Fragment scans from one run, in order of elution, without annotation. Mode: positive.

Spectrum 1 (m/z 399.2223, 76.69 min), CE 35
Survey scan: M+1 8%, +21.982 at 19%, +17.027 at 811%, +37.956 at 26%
132.9717 ... 9
142.9840 ... 10
146.8164 ... 11
209.0689 ... 10
221.0528 ... 9
231.2280 ... 12
236.9374 ... 7
240.9316 ... 13
282.2575 ... 12
309.2609 ... 8
311.1004 ... 21
336.7651 ... 12
340.3335 ... 16
341.0604 ... 12
355.2563 ... 17
362.2437 ... 7
362.8619 ... 7
371.1453 ... 48
371.7826 ... 8
380.6787 ... 75
381.3615 ... 100
384.2191 ... 8

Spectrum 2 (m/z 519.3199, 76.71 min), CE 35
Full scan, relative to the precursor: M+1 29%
185.0072 ... 30
271.1736 ... 7
501.3267 ... 100

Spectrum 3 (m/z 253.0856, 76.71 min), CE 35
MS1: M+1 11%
128.9983 ... 10
150.9936 ... 100
165.0716 ... 3
167.0844 ... 4
168.9556 ... 4
197.1331 ... 6
207.1867 ... 4
217.0849 ... 4
225.0871 ... 16
235.1911 ... 15
238.1413 ... 17
239.1748 ... 6

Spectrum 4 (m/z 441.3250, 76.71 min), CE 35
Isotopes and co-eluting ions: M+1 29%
178.8616 ... 7
179.9150 ... 9
204.9042 ... 11
221.2623 ... 65
222.1739 ... 80
282.1160 ... 9
296.7816 ... 6
298.3248 ... 26
317.3085 ... 7
365.3227 ... 11
367.2939 ... 12
367.9753 ... 14
370.6859 ... 19
379.2607 ... 12
392.9453 ... 8
395.4846 ... 20
397.3808 ... 18
401.1436 ... 30
413.4193 ... 17
419.3386 ... 24
424.2820 ... 100
425.2164 ... 49

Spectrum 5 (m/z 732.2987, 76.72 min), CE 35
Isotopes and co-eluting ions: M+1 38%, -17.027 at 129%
288.9403 ... 30
337.2460 ... 55
429.4469 ... 24
453.1459 ... 24
467.4496 ... 100
469.4215 ... 19
487.5298 ... 18
500.1855 ... 34
505.0558 ... 16
509.1420 ... 26
534.5148 ... 24
543.2827 ... 36
591.1511 ... 38
599.3140 ... 30
672.6942 ... 25
673.3298 ... 21
678.6039 ... 44
686.5662 ... 29
696.3522 ... 37
699.4023 ... 33
714.3189 ... 59
715.3022 ... 74

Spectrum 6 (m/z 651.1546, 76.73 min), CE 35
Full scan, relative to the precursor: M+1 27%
271.0490 ... 100
272.1058 ... 95
434.1626 ... 8
475.7744 ... 6
519.0991 ... 27
520.0562 ... 94
565.6105 ... 4
566.2534 ... 5
634.3116 ... 5

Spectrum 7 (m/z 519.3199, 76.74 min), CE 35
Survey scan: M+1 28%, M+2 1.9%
185.0143 ... 34
271.0131 ... 9
501.4336 ... 100

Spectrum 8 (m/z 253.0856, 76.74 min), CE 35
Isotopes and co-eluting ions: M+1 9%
128.9285 ... 17
150.9577 ... 100
151.9307 ... 4
155.0710 ... 4
159.0714 ... 4
165.0268 ... 5
167.0933 ... 6
168.9843 ... 4
179.0487 ... 5
195.1301 ... 3
197.0619 ... 4
207.0404 ... 3
210.2301 ... 4
217.1514 ... 7
225.1418 ... 18
234.9576 ... 18
238.0756 ... 24

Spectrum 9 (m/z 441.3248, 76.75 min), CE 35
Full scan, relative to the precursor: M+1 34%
197.2020 ... 30
221.0532 ... 86
222.0885 ... 15
235.2120 ... 21
249.1120 ... 23
258.2800 ... 30
276.0736 ... 24
297.0485 ... 23
344.3113 ... 16
349.2315 ... 29
352.2525 ... 14
353.1788 ... 21
365.1374 ... 11
371.1986 ... 19
392.9764 ... 31
396.4439 ... 15
397.1720 ... 29
401.2410 ... 24
407.2467 ... 17
415.3192 ... 16
424.3551 ... 100
425.2964 ... 39

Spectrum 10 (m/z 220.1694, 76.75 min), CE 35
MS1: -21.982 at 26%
104.9896 ... 28
121.9693 ... 100

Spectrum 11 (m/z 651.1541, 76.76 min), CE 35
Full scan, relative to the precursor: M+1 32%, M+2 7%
271.0362 ... 100
272.1530 ... 99
434.2109 ... 6
476.0511 ... 6
502.2156 ... 4
519.2771 ... 30
520.1150 ... 75
566.1276 ... 9
633.8478 ... 4

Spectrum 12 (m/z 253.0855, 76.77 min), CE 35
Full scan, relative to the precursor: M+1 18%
128.9998 ... 11
150.9380 ... 100
165.0162 ... 3
167.1726 ... 4
185.0701 ... 3
197.0593 ... 6
217.0706 ... 4
224.9663 ... 11
235.1615 ... 11
238.1018 ... 13

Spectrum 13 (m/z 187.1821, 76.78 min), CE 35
70.9685 ... 4
89.0431 ... 11
116.9719 ... 100
145.0417 ... 5

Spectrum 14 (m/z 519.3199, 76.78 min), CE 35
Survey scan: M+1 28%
185.0170 ... 20
186.1283 ... 7
271.0010 ... 8
272.1155 ... 8
502.3776 ... 100
503.3204 ... 5

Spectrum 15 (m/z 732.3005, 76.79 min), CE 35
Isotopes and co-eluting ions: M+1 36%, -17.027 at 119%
222.9466 ... 26
255.0901 ... 33
272.0638 ... 33
291.2702 ... 34
309.0500 ... 48
367.2819 ... 24
372.0739 ... 28
386.0350 ... 30
405.3968 ... 66
470.3679 ... 37
471.6746 ... 100
485.3047 ... 32
516.6685 ... 39
528.4387 ... 35
535.2288 ... 59
560.5272 ... 23
628.0594 ... 23
665.4756 ... 48
673.5226 ... 27
674.7791 ... 31
696.5839 ... 31
714.3026 ... 62

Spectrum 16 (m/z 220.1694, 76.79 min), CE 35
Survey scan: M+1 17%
104.9756 ... 26
121.9223 ... 100

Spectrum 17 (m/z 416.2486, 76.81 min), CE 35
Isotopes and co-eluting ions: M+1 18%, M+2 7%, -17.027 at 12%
309.0487 ... 5
380.1782 ... 13
380.8859 ... 100
397.3312 ... 4
398.7411 ... 24

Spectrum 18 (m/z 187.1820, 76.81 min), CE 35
70.9902 ... 5
89.0428 ... 10
116.9619 ... 100
145.1213 ... 5

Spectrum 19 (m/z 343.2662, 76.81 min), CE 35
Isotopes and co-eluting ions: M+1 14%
307.2737 ... 5
314.3572 ... 13
325.2404 ... 100

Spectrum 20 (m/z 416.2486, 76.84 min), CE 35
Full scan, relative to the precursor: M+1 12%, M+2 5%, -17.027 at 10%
309.1256 ... 4
338.8474 ... 4
380.1596 ... 13
380.9487 ... 100
398.3654 ... 22
399.0531 ... 5

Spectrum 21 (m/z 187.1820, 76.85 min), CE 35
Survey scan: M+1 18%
70.9838 ... 5
88.9339 ... 12
117.0069 ... 100
145.0703 ... 6

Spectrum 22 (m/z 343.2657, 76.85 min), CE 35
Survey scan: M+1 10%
307.1932 ... 3
314.3552 ... 11
325.1801 ... 100

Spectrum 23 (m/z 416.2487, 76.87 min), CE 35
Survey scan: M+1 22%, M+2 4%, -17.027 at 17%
338.6599 ... 4
380.8450 ... 100
398.2827 ... 21
399.2750 ... 5

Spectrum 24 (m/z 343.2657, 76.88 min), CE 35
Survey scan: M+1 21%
307.2430 ... 5
314.3583 ... 13
315.3908 ... 4
325.2819 ... 100

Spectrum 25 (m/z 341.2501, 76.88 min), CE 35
121.0329 ... 3
135.1119 ... 4
247.3071 ... 7
305.2805 ... 5
323.2368 ... 100

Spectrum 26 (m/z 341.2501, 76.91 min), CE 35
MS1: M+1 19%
121.0118 ... 3
247.2471 ... 5
323.2727 ... 100

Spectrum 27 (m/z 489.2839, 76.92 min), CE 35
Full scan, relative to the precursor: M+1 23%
146.9995 ... 31
165.0451 ... 4
187.1667 ... 5
215.1113 ... 25
221.1624 ... 25
233.1702 ... 24
251.2105 ... 30
289.2397 ... 20
307.1053 ... 18
325.2718 ... 100
357.3910 ... 3
453.1811 ... 4
470.7188 ... 4
471.3594 ... 79

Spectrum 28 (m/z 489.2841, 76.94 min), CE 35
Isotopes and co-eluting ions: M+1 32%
146.9659 ... 27
187.1341 ... 3
215.2659 ... 23
221.1160 ... 21
233.1217 ... 17
251.1761 ... 21
289.2771 ... 20
307.3216 ... 13
325.2299 ... 100
453.4940 ... 4
471.3461 ... 74

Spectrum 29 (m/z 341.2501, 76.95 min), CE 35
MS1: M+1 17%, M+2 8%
135.0626 ... 3
247.2282 ... 3
305.2586 ... 3
323.2206 ... 100

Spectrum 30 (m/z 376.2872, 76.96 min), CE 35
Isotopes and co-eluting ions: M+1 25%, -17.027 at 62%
132.0349 ... 17
144.9855 ... 20
157.1214 ... 27
169.0699 ... 82
187.0849 ... 19
229.2092 ... 38
240.2649 ... 20
245.1588 ... 22
255.1707 ... 84
287.2479 ... 100
295.3380 ... 30
309.3481 ... 33
313.2473 ... 35
316.2416 ... 32
320.2082 ... 57
328.1847 ... 20
331.3118 ... 34
340.1636 ... 52
341.1075 ... 97
358.3747 ... 97
359.0651 ... 74
361.1848 ... 33

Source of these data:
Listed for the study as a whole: Petroselinum crispum, blank sample
MS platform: LTQ-FT (Thermo Fisher Scientific)
This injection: treatment: greenhouse grown, 15N labeled; cultivar: Paramount; organism: Petroselinum crispum
Dataset: LC-MS analysis of parsley
Accession: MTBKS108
